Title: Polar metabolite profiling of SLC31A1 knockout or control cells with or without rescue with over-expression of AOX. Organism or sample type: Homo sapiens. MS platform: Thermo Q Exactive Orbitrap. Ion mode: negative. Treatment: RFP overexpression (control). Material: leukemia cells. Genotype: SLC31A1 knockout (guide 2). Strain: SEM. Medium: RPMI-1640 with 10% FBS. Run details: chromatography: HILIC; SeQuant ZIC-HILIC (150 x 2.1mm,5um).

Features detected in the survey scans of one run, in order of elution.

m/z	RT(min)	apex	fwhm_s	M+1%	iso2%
88.012	9.87	3.4e5	21	-	-
318.095	9.87	2.6e5	11	-	-
131.024	9.87	2.5e5	16	-	-
152.981	9.87	2.5e5	21	-	-
466.003	9.87	2.2e5	14	-	-
118.023	9.87	2.1e5	16	-	-
395.027	9.87	1.8e5	17	-	-
854.062	9.87	1.4e5	9	-	-
331.031	9.87	1.4e5	12	11	-
249.026	9.87	1.3e5	17	-	-
640.031	9.87	1.3e5	15	-	-
171.103	9.87	1.2e5	6	-	-
515.056	9.87	1.1e5	9	19	-
533.065	9.87	9.7e4	9	-	-
321.066	9.87	9.6e4	21	-	-
513.091	9.87	9.5e4	16	-	-
200.974	9.87	9.0e4	6	-	-
154.981	9.87	8.9e4	9	-	-
86.033	9.87	8.7e4	13	-	-
387.058	9.87	8.6e4	54	-	-
381.544	9.87	7.7e4	9	-	-
348.045	9.87	7.5e4	19	-	-
512.089	9.87	7.5e4	15	-	-
368.010	9.89	1.3e5	19	-	-
461.025	9.89	8.8e4	13	-	-
71.014	9.90	7.3e5	9	-	-
302.534	9.90	5.1e5	11	-	-
294.050	9.90	3.7e5	12	-	-
177.041	9.90	3.2e5	16	-	-
429.059	9.90	1.5e5	15	-	-
313.045	9.90	1.5e5	9	-	-
217.016	9.90	1.3e5	15	-	-
208.047	9.90	1.1e5	19	-	-
129.056	9.90	1.0e5	57	-	-
124.994	9.90	7.8e4	13	-	-
84.009	9.90	7.7e4	13	-	-
124.040	9.90	7.6e4	15	-	-
350.976	9.90	7.5e4	4	-	-
578.961	9.92	2.0e5	24	-	-
230.067	9.92	1.1e5	16	-	-
541.085	9.92	9.4e4	10	-	-
213.002	9.92	8.1e4	7	-	-
169.008	9.92	7.6e4	6	-	-
246.975	9.92	7.6e4	10	-	-
320.063	9.94	4.5e5	40	-	-
197.996	9.95	1.9e5	18	-	-
440.999	9.95	1.8e5	9	-	-
608.080	9.95	1.5e5	12	-	-
258.039	9.95	1.5e5	9	-	-
102.020	9.95	1.2e5	24	-	-
559.098	9.95	1.0e5	10	-	-
454.572	9.95	9.7e4	7	-	-
315.036	9.95	8.2e4	13	-	-
140.983	9.95	7.9e4	9	-	-
424.043	9.97	7.1e5	15	-	-
362.042	9.97	9.1e4	28	-	-
351.012	9.97	9.9e4	27	-	-
233.011	9.97	9.7e4	9	-	-
166.055	9.97	9.3e4	39	-	-
253.050	9.97	8.1e4	12	-	-
406.032	10.00	5.8e5	9	-	-
399.042	10.00	5.3e5	12	16	-
417.053	10.00	4.6e5	12	-	-
342.077	10.00	3.9e5	29	-	-
426.040	10.00	2.4e5	7	-	-
613.144	10.00	1.6e5	9	-	-
232.055	10.00	1.6e5	9	-	-
421.025	10.00	1.2e5	10	-	-
163.051	10.00	9.5e4	17	-	-
159.030	10.00	9.4e4	18	-	-
223.025	10.00	9.0e4	7	-	-
129.039	10.00	8.1e4	7	-	-
201.004	10.02	7.5e5	21	-	-
96.977	10.02	2.0e5	75	-	-
755.081	10.02	1.9e5	9	-	-
181.062	10.02	1.6e5	10	-	-
163.031	10.02	1.4e5	12	-	-
154.003	10.02	1.3e5	6	-	-
189.021	10.02	1.3e5	9	-	-
207.005	10.02	1.2e5	7	-	-
142.015	10.02	1.2e5	39	-	-
377.035	10.02	1.0e5	12	-	-
310.989	10.02	7.5e4	17	-	-
634.047	10.04	3.7e5	14	24	-
479.085	10.04	1.3e5	18	-	-
456.993	10.05	1.6e5	11	11	-
531.051	10.05	1.2e5	10	-	-
438.023	10.05	1.2e5	11	-	-
289.069	10.05	1.2e5	12	-	-
656.027	10.05	1.1e5	15	-	-
128.007	10.05	8.7e4	23	-	-
123.999	10.07	1.5e6	6	-	-
164.028	10.07	1.2e6	17	-	-
437.019	10.07	7.0e5	12	-	-
165.029	10.07	3.2e5	17	-	-
193.008	10.07	2.0e5	90	-	-
251.041	10.07	1.9e5	24	-	-
598.104	10.07	1.7e5	9	-	-
77.013	10.07	1.3e5	11	-	-
283.068	10.07	1.3e5	20	-	-
152.036	10.07	1.2e5	33	-	-
118.030	10.07	1.1e5	45	-	-
593.101	10.07	1.0e5	23	-	-
452.993	10.07	9.5e4	11	-	-
263.089	10.09	1.9e5	15	-	-
438.983	10.09	1.8e5	11	-	-
459.001	10.09	8.9e4	12	-	-
228.997	10.10	4.6e5	18	7	-
76.012	10.10	3.2e5	17	-	-
118.999	10.10	2.2e5	20	-	-
549.094	10.10	1.1e5	14	-	-
118.051	10.10	7.7e4	9	-	-
343.078	10.12	9.1e4	27	-	-
112.988	10.12	4.5e5	8	-	-
207.025	10.12	1.5e5	14	-	-
154.003	10.12	1.3e5	6	-	-
351.094	10.12	1.3e5	33	-	-
455.086	10.14	7.9e4	12	-	-
458.040	10.15	1.5e5	20	-	-
112.004	10.15	8.2e4	15	-	-
325.078	10.15	7.5e4	11	-	-
128.035	10.17	1.4e6	9	-	-
302.052	10.17	2.6e5	41	-	-
262.057	10.17	1.3e5	10	-	-
555.064	10.17	1.3e5	9	-	-
347.041	10.19	5.1e5	12	-	-
399.058	10.20	1.5e5	16	-	-
107.999	10.20	9.5e4	23	-	-
232.046	10.20	9.2e4	17	-	-
84.009	10.20	9.2e4	27	-	-
127.004	10.22	1.1e6	12	-	-
197.995	10.22	1.9e5	24	-	-
171.103	10.22	9.2e4	30	-	-
257.982	10.24	2.9e5	3	-	-
103.004	10.25	9.4e5	12	-	-
337.042	10.25	6.8e5	15	11	-
112.988	10.25	3.8e5	9	-	-
385.027	10.25	2.8e5	11	-	-
407.008	10.25	1.6e5	6	-	-
408.087	10.25	1.3e5	24	-	-
205.036	10.25	1.1e5	21	-	-
175.033	10.25	9.2e4	14	-	-
114.056	10.25	8.4e4	26	-	-
172.025	10.27	5.5e5	14	-	-
78.959	10.27	5.3e5	6	-	-
86.025	10.27	5.2e5	14	-	-
369.032	10.27	1.3e5	11	-	-
105.015	10.27	9.1e4	9	-	-
432.087	10.27	8.7e4	24	-	-
108.992	10.27	8.0e4	35	-	-
355.016	10.29	1.4e5	13	-	-
88.988	10.30	5.8e5	32	-	-
362.006	10.30	5.1e5	13	-	-
106.023	10.30	4.2e5	21	-	-
431.084	10.30	4.0e5	24	-	-
198.986	10.30	2.4e5	68	-	-
376.021	10.30	1.5e5	13	-	-
107.024	10.30	1.5e5	14	-	-
178.008	10.30	1.5e5	15	-	-
463.074	10.30	1.4e5	15	-	-
129.039	10.30	1.3e5	21	-	-
527.070	10.30	1.2e5	15	29	-
229.012	10.30	1.2e5	14	-	-
337.090	10.30	1.0e5	20	-	-
294.084	10.30	9.4e4	39	-	-
185.987	10.30	9.3e4	56	-	-
407.084	10.32	5.8e5	32	-	-
233.031	10.32	1.1e5	53	-	-
127.004	10.32	8.9e5	8	-	-
364.005	10.32	2.7e5	9	-	-
187.025	10.32	2.1e5	20	-	-
198.061	10.32	8.7e4	54	-	-
459.079	10.34	1.8e5	17	-	-
365.017	10.34	9.2e4	12	-	-
395.028	10.35	9.2e5	14	16	-
322.045	10.35	4.4e5	12	-	-
197.996	10.35	2.0e5	21	-	-
154.003	10.35	1.6e5	21	-	-
350.037	10.35	1.3e5	11	-	-
247.027	10.35	1.1e5	10	-	-
279.072	10.35	1.1e5	19	-	-
271.046	10.35	9.3e4	17	-	-
262.952	10.35	8.7e4	15	-	-
329.052	10.35	8.6e4	17	-	-
151.051	10.35	8.3e4	12	-	-
170.010	10.35	7.9e4	20	-	-
396.972	10.35	7.9e4	8	-	-
361.023	10.37	2.8e5	8	-	-
112.988	10.37	4.0e5	6	-	-
389.074	10.37	1.2e5	21	-	-
153.992	10.37	1.2e5	8	-	-
292.068	10.37	8.1e4	24	-	-
224.980	10.37	7.7e4	11	-	-
174.947	10.37	7.7e4	14	-	-
198.004	10.37	7.6e4	17	-	-
71.014	10.40	4.2e5	8	-	-
259.023	10.40	3.1e5	11	-	-
176.936	10.40	2.1e5	12	-	-
197.979	10.40	1.7e5	8	-	-
263.944	10.40	9.2e4	13	-	-
274.077	10.40	8.3e4	12	-	-
333.060	10.42	5.9e5	11	13	-
295.068	10.42	5.5e5	20	-	-
421.063	10.42	1.4e5	17	-	-
465.091	10.42	1.3e5	13	44	-
509.060	10.42	8.2e4	20	-	-
319.012	10.42	1.1e6	9	12	-
261.949	10.42	9.7e5	17	-	-
461.058	10.42	7.6e5	12	23	-
273.073	10.42	7.6e5	14	-	-
303.036	10.42	7.0e5	14	14	34
88.988	10.42	6.7e5	6	-	-
348.026	10.42	4.7e5	13	-	-
318.016	10.42	3.1e5	9	-	-
275.022	10.42	2.8e5	6	-	-
243.063	10.42	2.6e5	13	-	-
394.032	10.42	2.3e5	5	-	-
507.044	10.42	1.9e5	8	-	-
181.060	10.42	1.9e5	11	-	-
194.947	10.42	1.9e5	12	-	-
481.065	10.42	1.7e5	16	-	-
333.029	10.42	1.3e5	11	-	-
356.063	10.42	1.1e5	13	-	-
231.015	10.42	1.1e5	14	-	-
133.055	10.42	1.1e5	11	-	-
125.995	10.42	1.0e5	29	-	-
451.054	10.42	1.0e5	8	-	-
433.063	10.42	8.4e4	15	-	-
522.977	10.42	7.6e4	11	-	-
365.037	10.42	7.6e4	8	-	-
345.059	10.44	5.3e5	14	16	-
127.004	10.45	8.9e5	6	-	-
521.116	10.45	1.8e5	14	-	-
133.009	10.45	1.7e5	11	-	-
133.019	10.45	1.2e5	11	-	-
215.033	10.45	1.1e5	11	-	-
115.040	10.45	8.4e4	30	-	-
299.016	10.45	8.3e4	5	-	-
272.041	10.45	7.9e4	15	-	-
296.071	10.45	7.8e4	17	-	-
180.060	10.48	9.7e5	12	-	-
323.063	10.48	8.8e5	27	-	-
380.065	10.48	7.9e5	23	-	-
259.046	10.48	2.3e5	18	-	-
279.036	10.48	2.1e5	18	-	-
347.003	10.48	2.0e5	7	-	-
257.031	10.48	1.9e5	11	-	-
239.077	10.48	1.5e5	11	-	-
213.041	10.48	1.5e5	14	-	-
153.990	10.48	1.3e5	15	-	-
179.048	10.48	1.1e5	6	-	-
179.065	10.48	1.0e5	6	-	-
395.064	10.48	9.9e4	8	-	-
174.041	10.48	9.9e4	9	-	-
101.061	10.48	8.3e4	12	-	-
521.059	10.48	7.9e4	52	-	-
150.002	10.48	7.7e4	6	-	-
392.016	10.50	1.1e6	10	-	-
537.054	10.50	4.3e5	10	26	-
379.069	10.50	2.0e5	14	-	-
539.070	10.50	1.7e5	12	-	-
168.991	10.50	1.5e6	11	-	-
161.046	10.50	1.0e6	12	-	-
275.041	10.50	6.2e5	12	-	-
71.014	10.50	3.5e5	8	-	-
467.086	10.50	2.3e5	21	-	-
322.050	10.50	2.2e5	6	-	-
493.064	10.50	2.1e5	7	-	-
321.028	10.50	2.0e5	7	-	-
579.103	10.50	1.8e5	11	-	-
365.074	10.50	1.7e5	24	-	-
249.062	10.50	1.7e5	11	-	-
381.069	10.50	1.6e5	10	-	-
357.970	10.50	1.3e5	13	-	-
536.058	10.50	1.2e5	10	-	-
360.026	10.50	1.1e5	5	-	-
87.045	10.50	8.7e4	11	-	-
156.996	10.50	7.6e4	11	-	-
324.066	10.52	1.1e5	26	-	-
377.014	10.53	9.6e5	15	-	-
159.030	10.53	1.5e5	12	-	-
149.009	10.53	1.3e5	9	-	-
156.001	10.53	1.3e5	23	-	-
200.986	10.53	1.1e5	35	-	-
328.938	10.53	1.0e5	14	-	-
277.037	10.53	7.6e4	12	-	-
276.044	10.53	7.5e4	14	-	-
391.034	10.55	1.3e6	5	9	-
503.056	10.55	1.2e6	3	-	-
259.985	10.55	7.9e5	5	-	-
381.050	10.55	7.5e5	3	-	-
364.992	10.55	6.4e5	3	21	-
228.997	10.55	5.2e5	35	4	-
602.989	10.55	4.8e5	3	-	-
304.061	10.55	4.2e5	6	-	-
409.045	10.55	4.0e5	5	-	-
367.053	10.55	3.8e5	21	14	-
606.076	10.55	3.2e5	3	-	-
351.058	10.55	3.2e5	6	-	-
346.058	10.55	3.0e5	3	-	-
390.037	10.55	3.0e5	5	-	-
391.089	10.55	3.0e5	14	-	-
406.032	10.55	2.8e5	7	-	-
347.042	10.55	2.5e5	4	-	-
350.977	10.55	2.4e5	5	-	-
260.993	10.55	2.3e5	6	-	-
338.074	10.55	1.3e5	11	-	-
458.904	10.55	1.2e5	4	-	-
275.014	10.55	1.1e5	4	-	-
331.071	10.55	1.0e5	6	-	-
541.083	10.55	9.5e4	5	-	-
353.056	10.55	9.1e4	6	-	-
88.988	10.55	1.1e6	8	-	-
135.023	10.55	7.3e5	12	-	-
247.046	10.55	4.8e5	17	-	-
326.975	10.55	1.9e5	12	-	-
153.031	10.55	1.7e5	177	-	-
477.069	10.55	1.6e5	21	-	-
378.017	10.55	1.4e5	13	-	-
222.062	10.55	1.4e5	9	-	-
140.035	10.55	1.1e5	26	-	-
304.992	10.55	1.0e5	11	-	-
424.054	10.55	9.6e4	6	-	-
426.041	10.55	7.7e4	14	-	-
386.017	10.55	7.5e4	11	-	-
266.088	10.57	8.5e4	14	-	-
135.021	10.58	2.2e5	6	-	-
357.047	10.58	9.4e4	14	-	-
336.077	10.58	8.1e4	12	-	-
288.918	10.58	7.8e4	5	-	-
438.023	10.60	2.0e5	18	-	-
351.038	10.60	9.6e5	37	-	-
273.025	10.60	3.5e5	22	-	-
197.978	10.60	1.9e5	24	-	-
437.007	10.60	1.4e5	6	-	-
439.024	10.60	1.2e5	6	-	-
573.106	10.60	9.4e4	20	-	-
503.055	10.60	9.3e4	2	-	-
531.084	10.60	9.3e4	17	-	-
290.009	10.60	9.2e4	12	-	-
445.056	10.60	8.7e4	7	-	-
120.045	10.60	7.8e4	8	-	-
135.024	10.63	1.5e6	9	-	-
135.034	10.63	1.2e6	18	-	-
261.025	10.63	7.5e5	11	-	-
135.021	10.63	2.7e5	9	-	-
135.013	10.63	2.4e5	12	-	-
135.046	10.63	2.1e5	12	-	-
76.012	10.63	1.2e5	8	-	-
310.989	10.63	1.2e5	43	-	-
143.072	10.63	1.0e5	9	-	-
364.053	10.63	9.1e4	17	-	-
262.057	10.63	8.4e4	12	-	-
536.959	10.63	8.4e4	13	-	-
161.026	10.63	8.2e4	8	-	-
332.063	10.65	5.9e5	13	-	-
217.036	10.65	1.5e6	14	10	-
437.019	10.65	1.5e6	20	-	-
456.993	10.65	1.1e6	18	-	-
307.048	10.65	7.1e5	12	-	-
279.053	10.65	5.8e5	14	-	-
438.982	10.65	3.9e5	8	-	-
248.973	10.65	2.2e5	9	-	-
195.051	10.65	2.0e5	17	-	-
350.042	10.65	2.0e5	35	-	-
534.969	10.65	1.8e5	11	38	-
422.792	10.65	1.7e5	4	-	-
105.758	10.65	1.7e5	20	-	-
197.009	10.65	1.7e5	14	-	-
459.001	10.65	1.6e5	18	-	-
306.052	10.65	1.5e5	14	-	-
86.025	10.65	1.5e5	20	-	-
352.042	10.65	1.4e5	10	-	-
145.051	10.65	1.3e5	89	-	-
381.038	10.65	1.2e5	11	-	-
647.007	10.65	1.2e5	9	-	-
417.042	10.65	1.1e5	11	-	-
368.009	10.65	1.1e5	9	-	-
154.994	10.65	8.8e4	8	-	-
353.054	10.65	8.3e4	5	-	-
468.090	10.65	8.1e4	5	-	-
463.074	10.65	7.6e4	11	-	-
317.052	10.67	1.2e5	21	-	-
135.025	10.68	1.3e6	15	-	-
422.993	10.68	4.5e5	20	-	-
157.012	10.68	3.6e5	35	-	-
207.025	10.68	3.3e5	12	-	-
422.999	10.68	3.2e5	12	-	-
72.993	10.68	3.1e5	24	-	-
289.033	10.68	2.9e5	11	-	-
74.001	10.68	1.7e5	14	-	-
312.066	10.68	1.3e5	14	-	-
84.009	10.68	1.3e5	21	-	-
207.094	10.68	1.2e5	20	-	-
138.038	10.68	1.1e5	8	-	-
228.984	10.68	9.9e4	17	-	-
399.058	10.68	8.8e4	6	-	-
311.062	10.70	8.6e5	18	-	-
135.071	10.70	6.7e5	15	-	-
78.959	10.70	3.3e5	23	-	-
